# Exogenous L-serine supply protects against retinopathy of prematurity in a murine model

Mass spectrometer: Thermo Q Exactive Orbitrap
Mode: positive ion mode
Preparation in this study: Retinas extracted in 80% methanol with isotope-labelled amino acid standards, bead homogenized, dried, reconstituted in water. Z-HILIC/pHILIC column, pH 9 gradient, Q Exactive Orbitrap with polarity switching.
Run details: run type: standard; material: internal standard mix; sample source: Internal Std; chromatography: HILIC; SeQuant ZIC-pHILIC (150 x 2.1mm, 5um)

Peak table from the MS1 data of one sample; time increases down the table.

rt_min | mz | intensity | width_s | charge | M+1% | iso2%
5.50 | 227.9429 | 9.2e4 | 17 | - | - | -
5.52 | 225.9469 | 1.3e6 | 16 | - | - | -
5.52 | 88.0219 | 4.9e5 | 17 | 1 | 3 | 4
5.52 | 271.9521 | 2.2e5 | 16 | 1 | 6 | 36
5.67 | 148.0964 | 1.9e5 | 21 | 1 | 6 | -
5.69 | 192.9849 | 1.3e5 | 9 | - | - | -
5.69 | 239.9802 | 9.1e4 | 9 | - | - | -
5.71 | 75.0558 | 7.2e4 | 5 | - | - | -
5.76 | 103.9554 | 1.4e5 | 33 | - | - | -
5.78 | 306.9411 | 5.5e5 | 24 | - | - | -
5.78 | 130.0861 | 2.8e5 | 17 | 1 | 5 | -
5.78 | 308.9393 | 2.3e5 | 25 | - | - | -
5.85 | 98.0716 | 1.1e6 | 5 | - | - | -
5.85 | 101.0712 | 9.0e5 | 5 | - | - | -
5.85 | 140.0815 | 7.8e5 | 5 | - | - | -
5.85 | 112.0870 | 6.1e5 | 5 | - | - | -
5.85 | 137.0819 | 4.5e5 | 5 | - | - | -
5.85 | 110.0714 | 3.9e5 | 5 | - | - | -
5.85 | 128.0817 | 3.7e5 | 5 | - | - | -
5.85 | 114.0663 | 3.6e5 | 5 | - | - | -
5.85 | 122.0712 | 3.5e5 | 5 | - | - | -
5.85 | 102.0664 | 3.3e5 | 11 | - | - | -
5.85 | 113.0710 | 3.1e5 | 5 | - | - | -
5.85 | 126.0661 | 2.9e5 | 5 | - | - | -
5.85 | 131.0813 | 2.9e5 | 7 | - | - | -
5.85 | 116.0819 | 2.7e5 | 11 | - | - | -
5.85 | 141.0768 | 2.7e5 | 8 | - | - | -
5.85 | 156.0763 | 2.7e5 | 7 | - | - | -
5.85 | 154.0970 | 2.6e5 | 5 | - | - | -
5.85 | 115.0867 | 2.3e5 | 5 | - | - | -
5.85 | 127.0864 | 2.1e5 | 5 | - | - | -
5.85 | 151.0971 | 2.0e5 | 5 | - | - | -
5.85 | 130.0609 | 2.0e5 | 5 | - | - | -
5.85 | 97.0764 | 1.8e5 | 5 | - | - | -
5.85 | 145.0968 | 1.8e5 | 8 | - | - | -
5.85 | 170.0919 | 1.7e5 | 8 | - | - | -
5.85 | 136.0867 | 1.6e5 | 5 | - | - | -
5.85 | 152.0814 | 1.5e5 | 5 | - | - | -
5.85 | 129.0657 | 1.4e5 | 7 | - | - | -
5.85 | 125.0821 | 1.4e5 | 5 | - | - | -
5.85 | 167.0922 | 1.4e5 | 7 | - | - | -
5.85 | 138.0659 | 1.4e5 | 5 | - | - | -
5.85 | 153.0766 | 1.1e5 | 7 | - | - | -
5.85 | 147.0103 | 1.1e5 | 9 | - | - | -
5.85 | 100.0508 | 1.0e5 | 5 | - | - | -
5.85 | 123.0665 | 9.8e4 | 5 | - | - | -
5.85 | 143.0812 | 9.7e4 | 5 | - | - | -
5.85 | 179.0922 | 8.9e4 | 9 | - | - | -
5.85 | 166.0970 | 8.3e4 | 5 | - | - | -
5.85 | 87.0558 | 7.9e4 | 5 | - | - | -
5.85 | 149.0817 | 7.4e4 | 5 | - | - | -
5.85 | 138.1023 | 7.3e4 | 5 | - | - | -
5.85 | 141.0655 | 7.2e4 | 5 | - | - | -
5.85 | 129.1021 | 6.9e4 | 5 | - | - | -
5.85 | 89.0714 | 6.8e4 | 5 | - | - | -
5.85 | 127.0614 | 6.5e4 | 9 | - | - | -
5.89 | 245.0197 | 2.0e6 | 24 | 1 | 3 | 13
5.89 | 119.9936 | 6.7e5 | 22 | 1 | 2 | 8
5.93 | 179.1031 | 6.6e4 | 20 | - | - | -
5.98 | 98.0716 | 6.6e5 | 5 | - | - | -
5.98 | 110.0714 | 3.4e5 | 5 | - | - | -
5.98 | 122.0713 | 2.8e5 | 5 | - | - | -
5.98 | 112.0870 | 2.8e5 | 5 | - | - | -
5.98 | 97.0764 | 2.2e5 | 5 | - | - | -
5.98 | 137.0819 | 1.9e5 | 5 | - | - | -
5.98 | 140.0815 | 1.8e5 | 5 | - | - | -
5.98 | 114.0663 | 1.6e5 | 5 | - | - | -
5.98 | 126.0661 | 1.3e5 | 5 | - | - | -
5.98 | 111.0554 | 1.0e5 | 38 | - | - | -
5.98 | 113.0710 | 1.0e5 | 5 | - | - | -
5.98 | 95.0607 | 9.0e4 | 5 | - | - | -
5.98 | 100.0508 | 8.8e4 | 5 | - | - | -
5.98 | 151.0969 | 8.3e4 | 5 | - | - | -
5.98 | 156.0764 | 8.1e4 | 7 | - | - | -
5.98 | 138.0659 | 8.1e4 | 5 | - | - | -
5.98 | 136.0867 | 8.0e4 | 5 | - | - | -
5.98 | 128.0817 | 7.0e4 | 5 | - | - | -
5.98 | 154.0970 | 6.9e4 | 5 | - | - | -
6.02 | 138.0338 | 1.1e5 | 17 | - | - | -
6.09 | 103.9554 | 1.4e5 | 9 | - | - | -
6.15 | 121.0396 | 1.6e5 | 16 | 1 | 6 | -
6.15 | 139.0499 | 8.3e4 | 17 | - | - | -
6.18 | 268.1031 | 1.4e5 | 29 | 1 | 10 | -
6.18 | 118.0662 | 9.8e4 | 39 | - | - | -
6.29 | 182.1898 | 1.1e5 | 20 | - | - | -
6.33 | 103.9554 | 1.5e5 | 40 | - | - | -
6.40 | 105.9536 | 6.4e4 | 43 | - | - | -
6.47 | 189.1227 | 2.0e5 | 237 | - | - | -
6.47 | 349.0735 | 7.9e4 | 40 | 1 | 8 | -
6.51 | 98.0716 | 8.8e5 | 4 | - | - | -
6.51 | 101.0712 | 4.9e5 | 4 | - | - | -
6.51 | 110.0714 | 2.7e5 | 4 | - | - | -
6.51 | 140.0815 | 2.4e5 | 4 | - | - | -
6.51 | 97.0764 | 2.4e5 | 4 | - | - | -
6.51 | 117.0659 | 2.1e5 | 5 | - | - | -
6.51 | 99.0556 | 1.9e5 | 5 | - | - | -
6.51 | 122.0713 | 1.8e5 | 4 | - | - | -
6.51 | 87.0557 | 1.7e5 | 4 | - | - | -
6.51 | 113.0711 | 1.4e5 | 4 | - | - | -
6.51 | 128.0817 | 1.3e5 | 4 | - | - | -
6.51 | 100.0508 | 1.1e5 | 4 | - | - | -
6.51 | 85.0765 | 1.0e5 | 4 | - | - | -
6.51 | 95.0608 | 8.1e4 | 4 | - | - | -
6.51 | 156.0763 | 8.0e4 | 5 | - | - | -
6.51 | 130.0609 | 6.9e4 | 7 | - | - | -
6.53 | 73.0766 | 4.0e5 | 4 | - | - | -
6.53 | 75.0558 | 2.8e5 | 4 | - | - | -
6.53 | 112.0870 | 2.8e5 | 4 | - | - | -
6.53 | 114.0663 | 2.1e5 | 4 | - | - | -
6.53 | 84.0561 | 1.8e5 | 4 | - | - | -
6.53 | 83.0609 | 1.7e5 | 7 | - | - | -
6.53 | 137.0819 | 1.5e5 | 4 | - | - | -
6.53 | 126.0661 | 1.3e5 | 4 | - | - | -
6.53 | 85.0401 | 1.0e5 | 7 | - | - | -
6.53 | 89.0714 | 9.9e4 | 4 | - | - | -
6.53 | 89.0350 | 8.7e4 | 4 | - | - | -
6.53 | 125.0821 | 8.4e4 | 7 | - | - | -
6.53 | 116.0819 | 8.1e4 | 4 | - | - | -
6.53 | 154.0970 | 8.1e4 | 4 | - | - | -
6.53 | 81.0452 | 8.0e4 | 295 | - | - | -
6.53 | 115.0867 | 7.6e4 | 4 | - | - | -
6.53 | 141.0767 | 6.9e4 | 8 | - | - | -
6.53 | 131.0813 | 6.6e4 | 4 | - | - | -
6.53 | 138.0659 | 6.5e4 | 4 | - | - | -
6.65 | 136.0615 | 1.7e5 | 38 | 1 | 4 | -
6.74 | 131.1621 | 6.3e5 | 17 | 1 | 3 | -
6.76 | 130.1588 | 7.1e6 | 19 | 1 | 0 | -
6.80 | 98.0716 | 2.5e5 | 5 | - | - | -
6.80 | 101.0712 | 1.7e5 | 5 | - | - | -
6.80 | 73.0766 | 1.6e5 | 5 | - | - | -
6.80 | 75.0558 | 8.8e4 | 5 | - | - | -
6.80 | 112.0870 | 6.7e4 | 5 | - | - | -
6.89 | 103.9553 | 1.5e5 | 8 | - | - | -
6.89 | 190.0502 | 6.7e4 | 157 | - | - | -
6.94 | 229.0495 | 4.1e5 | 45 | 1 | 7 | -
6.96 | 281.0474 | 1.1e5 | 169 | - | - | -
6.98 | 128.0705 | 6.3e4 | 170 | - | - | -
7.00 | 103.9554 | 1.5e5 | 13 | - | - | -
7.11 | 114.0663 | 1.2e5 | 16 | - | - | -
7.18 | 150.1120 | 1.4e6 | 15 | 1 | 5 | -
7.18 | 132.1017 | 1.6e5 | 23 | 1 | 6 | -
7.20 | 103.9554 | 1.4e5 | 14 | - | - | -
7.25 | 176.1563 | 7.8e4 | 5 | - | - | -
7.27 | 122.0811 | 1.8e6 | 114 | 1 | 3 | 21
7.27 | 176.0700 | 9.9e4 | 16 | - | - | -
7.27 | 152.1072 | 7.0e4 | 17 | - | - | -
7.29 | 175.1097 | 1.1e6 | 17 | - | - | -
7.29 | 112.0506 | 2.7e5 | 440 | 1 | 4 | -
7.29 | 98.0780 | 9.2e4 | 13 | - | - | -
7.29 | 168.0894 | 7.7e4 | 17 | - | - | -
7.31 | 176.1129 | 1.3e7 | 17 | 1 | 0 | -
7.31 | 129.1044 | 1.2e7 | 17 | 1 | 0 | -
7.31 | 158.0894 | 1.1e5 | 17 | - | - | -
7.31 | 140.0790 | 1.1e5 | 17 | - | - | -
7.31 | 110.0779 | 9.3e4 | 18 | - | - | -
7.33 | 111.0811 | 1.5e6 | 17 | - | - | -
7.33 | 128.1012 | 1.0e6 | 17 | - | - | -
7.33 | 220.0766 | 1.2e5 | 18 | - | - | -
7.33 | 114.0727 | 1.0e5 | 16 | - | - | -
7.33 | 254.0898 | 6.8e4 | 18 | - | - | -
7.40 | 129.1307 | 8.2e4 | 10 | - | - | -
7.46 | 103.9554 | 1.4e5 | 5 | - | - | -
7.49 | 137.0805 | 7.9e4 | 13 | - | - | -
7.51 | 153.0704 | 9.0e4 | 15 | - | - | -
7.60 | 103.9554 | 1.5e5 | 16 | - | - | -
7.64 | 136.0634 | 2.5e5 | 12 | - | - | -
7.64 | 130.0497 | 7.3e4 | 15 | - | - | -
7.71 | 189.1227 | 1.4e5 | 121 | - | - | -
7.75 | 98.0716 | 4.0e5 | 6 | - | - | -
7.75 | 73.0766 | 3.8e5 | 6 | - | - | -
7.75 | 101.0712 | 2.5e5 | 6 | - | - | -
7.75 | 84.0561 | 1.4e5 | 6 | - | - | -
7.75 | 75.0558 | 1.2e5 | 7 | - | - | -
7.75 | 97.0764 | 1.1e5 | 6 | - | - | -
7.75 | 112.0871 | 1.0e5 | 6 | - | - | -
7.75 | 140.0815 | 9.9e4 | 6 | - | - | -
7.75 | 83.0609 | 9.2e4 | 17 | - | - | -
7.75 | 114.0663 | 7.3e4 | 6 | - | - | -
7.78 | 105.9536 | 6.3e4 | 10 | - | - | -
7.85 | 103.9554 | 1.6e5 | 17 | - | - | -
8.01 | 138.1155 | 2.6e5 | 16 | - | - | -
8.03 | 139.1187 | 7.1e6 | 16 | 1 | 0 | -
8.03 | 92.1106 | 3.1e6 | 16 | 1 | 0 | -
8.03 | 183.0824 | 7.3e4 | 15 | - | - | -
8.05 | 91.1073 | 9.8e4 | 15 | - | - | -
8.17 | 103.9554 | 1.4e5 | 10 | - | - | -
8.24 | 103.9554 | 1.6e5 | 5 | - | - | -
8.30 | 105.9536 | 6.3e4 | 10 | - | - | -
8.33 | 103.9554 | 1.6e5 | 13 | - | - | -
8.39 | 168.0893 | 2.9e5 | 15 | - | - | -
8.42 | 123.0916 | 8.7e4 | 32 | 1 | 7 | -
8.46 | 74.0872 | 8.6e4 | 7 | - | - | -
8.51 | 138.1155 | 2.1e5 | 15 | - | - | -
8.51 | 91.1073 | 1.3e5 | 16 | - | - | -
8.51 | 139.9875 | 8.0e4 | 15 | - | - | -
8.53 | 139.1186 | 8.0e6 | 16 | 1 | 0 | -
8.53 | 92.1105 | 5.5e6 | 15 | 1 | 0 | -
8.53 | 74.0872 | 9.5e4 | 9 | - | - | -
8.55 | 156.1066 | 7.6e4 | 18 | - | - | -
8.62 | 168.0684 | 6.1e5 | 485 | - | - | -
